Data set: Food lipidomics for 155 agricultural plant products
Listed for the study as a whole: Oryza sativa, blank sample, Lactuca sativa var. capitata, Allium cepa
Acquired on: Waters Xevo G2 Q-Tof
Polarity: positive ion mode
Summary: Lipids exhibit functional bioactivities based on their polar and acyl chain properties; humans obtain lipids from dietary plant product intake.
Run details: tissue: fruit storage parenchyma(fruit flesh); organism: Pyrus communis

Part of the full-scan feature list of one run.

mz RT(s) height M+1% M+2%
195.124 15 5.9e2 - -
153.095 15 2.5e2 - -
163.042 17 4.8e2 - -
130.162 17 3.4e2 - -
118.086 17 3.3e2 - -
217.106 17 2.4e2 - -
295.188 19 8.5e2 - -
155.107 19 6.9e2 - -
291.088 19 5.7e2 - -
377.085 19 5.7e2 - -
170.128 19 5.4e2 - -
331.174 19 3.2e2 - -
201.113 19 2.9e2 - -
170.122 20 5.3e2 - -
219.177 20 4.4e2 - -
565.341 20 2.6e2 - -
209.156 20 4.6e2 - -
201.126 20 3.8e2 - -
551.266 20 3.8e2 - -
155.975 20 3.5e2 - -
203.144 21 4.4e2 - -
199.175 21 3.1e2 - -
327.206 21 6.4e2 - -
169.129 21 5.1e2 - -
237.191 21 3.8e2 - -
187.112 21 3.7e2 - -
226.178 21 3.5e2 - -
225.153 21 2.7e2 - -
215.164 21 2.5e2 - -
188.961 21 5.8e2 - -
296.187 21 4.2e2 - -
237.186 22 7.2e2 - -
167.102 22 5.0e2 - -
197.000 22 4.3e2 - -
163.037 22 2.8e2 - -
209.152 22 3.7e2 - -
182.983 22 3.7e2 - -
212.163 23 7.5e2 - -
244.194 23 4.4e2 - -
144.987 23 3.2e2 - -
190.127 23 3.4e2 - -
250.089 23 2.3e2 - -
163.135 23 5.8e2 - -
190.954 23 5.5e2 - -
226.182 23 4.0e2 - -
163.138 23 2.7e2 - -
248.139 24 6.5e2 - -
170.131 24 4.9e2 - -
169.134 24 2.7e2 - -
188.958 24 7.1e2 - -
219.177 24 3.2e2 - -
190.958 25 8.5e2 - -
170.126 25 6.3e2 - -
205.153 25 3.7e2 - -
234.058 25 2.8e2 - -
149.932 25 8.0e2 - -
197.002 25 6.7e2 - -
279.164 26 6.2e2 - -
228.197 26 3.6e2 - -
144.983 26 3.3e2 - -
205.068 26 2.4e2 - -
144.979 27 3.8e2 - -
190.961 27 5.0e2 - -
182.987 27 4.5e2 - -
149.930 27 7.8e2 - -
226.181 27 3.3e2 - -
199.174 27 2.5e2 - -
146.983 28 3.1e2 - -
171.146 28 6.2e2 - -
237.188 28 2.6e2 - -
155.973 28 3.3e2 - -
196.998 29 7.8e2 - -
228.191 29 5.5e2 - -
190.955 30 5.4e2 - -
170.129 30 4.6e2 - -
228.203 30 2.3e2 - -
228.195 31 2.4e2 - -
158.155 31 2.3e2 - -
129.104 31 2.4e2 - -
171.147 32 8.1e2 - -
173.153 32 3.3e2 - -
250.215 33 3.9e2 - -
141.094 33 4.1e2 - -
149.025 33 2.8e2 - -
147.931 34 7.8e2 - -
146.978 34 5.6e2 - -
255.160 34 4.3e2 - -
182.987 34 3.3e2 - -
173.156 34 3.5e2 - -
188.959 35 7.1e2 - -
155.974 35 4.3e2 - -
128.109 35 2.4e2 - -
196.997 36 5.1e2 - -
147.931 37 8.4e2 - -
146.982 37 4.0e2 - -
249.200 37 5.0e2 - -
173.151 37 5.7e2 - -
170.129 37 5.6e2 - -
155.111 38 2.3e2 - -
199.170 38 5.7e2 - -
169.135 38 5.1e2 - -
251.185 38 2.5e2 - -
225.199 39 5.1e2 - -
128.107 39 2.7e2 - -
171.150 39 6.5e2 - -
171.138 39 2.7e2 - -
182.989 40 4.1e2 - -
225.197 40 4.0e2 - -
147.931 40 6.7e2 - -
144.982 40 4.8e2 - -
197.148 40 4.4e2 - -
129.109 40 4.4e2 - -
155.974 41 4.0e2 - -
207.170 42 2.8e2 - -
147.931 42 6.0e2 - -
197.004 43 6.9e2 - -
149.931 43 6.7e2 - -
144.988 43 3.6e2 - -
225.196 43 5.8e2 - -
182.985 44 4.0e2 - -
199.171 45 2.9e2 - -
170.130 45 5.2e2 - -
169.133 45 4.7e2 - -
279.091 45 2.8e2 - -
182.990 46 2.9e2 - -
239.145 47 2.3e2 - -
182.986 48 6.0e2 - -
144.990 48 2.6e2 - -
171.151 49 6.5e2 - -
177.055 50 3.6e2 - -
155.971 50 3.1e2 - -
188.959 50 7.8e2 - -
183.149 50 2.7e2 - -
170.126 51 5.4e2 - -
155.978 52 3.0e2 - -
129.103 52 2.9e2 - -
197.001 53 6.5e2 - -
190.962 54 4.5e2 - -
288.289 54 7.4e2 - -
182.988 54 3.6e2 - -
244.265 54 3.5e2 - -
170.129 55 6.6e2 - -
199.165 55 2.8e2 - -
190.955 55 5.8e2 - -
188.959 56 6.6e2 - -
128.107 56 4.6e2 - -
144.982 56 4.3e2 - -
139.042 57 2.3e2 - -
155.976 57 2.9e2 - -
199.171 57 3.3e2 - -
197.000 57 5.3e2 - -
149.023 58 2.9e2 - -
171.150 59 6.5e2 - -
277.181 59 3.6e2 - -
170.128 59 5.2e2 - -
146.980 59 3.3e2 - -
304.286 59 2.3e2 - -
144.984 60 4.1e2 - -
129.105 60 2.5e2 - -
213.181 60 6.6e2 - -
182.989 61 4.8e2 - -
188.954 61 4.3e2 - -
129.102 61 2.5e2 - -
452.322 62 4.6e2 - -
294.207 62 6.1e2 - -
207.161 62 3.0e2 - -
128.110 63 4.0e2 - -
197.004 63 4.7e2 - -
144.982 64 3.6e2 - -
301.219 64 3.2e2 - -
203.106 64 2.4e2 - -
171.150 64 7.4e2 - -
169.134 65 3.2e2 - -
391.276 65 3.6e2 - -
234.055 66 3.5e2 - -
149.022 66 2.8e2 - -
169.130 66 4.7e2 - -
128.110 67 3.0e2 - -
188.956 67 8.1e2 - -
144.986 67 4.2e2 - -
171.154 67 2.7e2 - -
171.146 69 6.5e2 - -
169.134 70 4.0e2 - -
221.118 70 2.9e2 - -
147.930 70 8.0e2 - -
170.130 72 6.2e2 - -
316.320 72 5.3e2 - -
144.980 72 4.8e2 - -
220.111 73 6.6e2 - -
316.315 73 4.8e2 - -
183.100 74 2.8e2 - -
144.977 74 2.5e2 - -
267.176 75 4.6e2 - -
182.986 75 3.4e2 - -
144.983 75 4.2e2 - -
171.150 75 7.5e2 - -
169.117 76 3.3e2 - -
227.202 76 2.5e2 - -
155.048 76 6.1e2 - -
155.973 76 4.6e2 - -
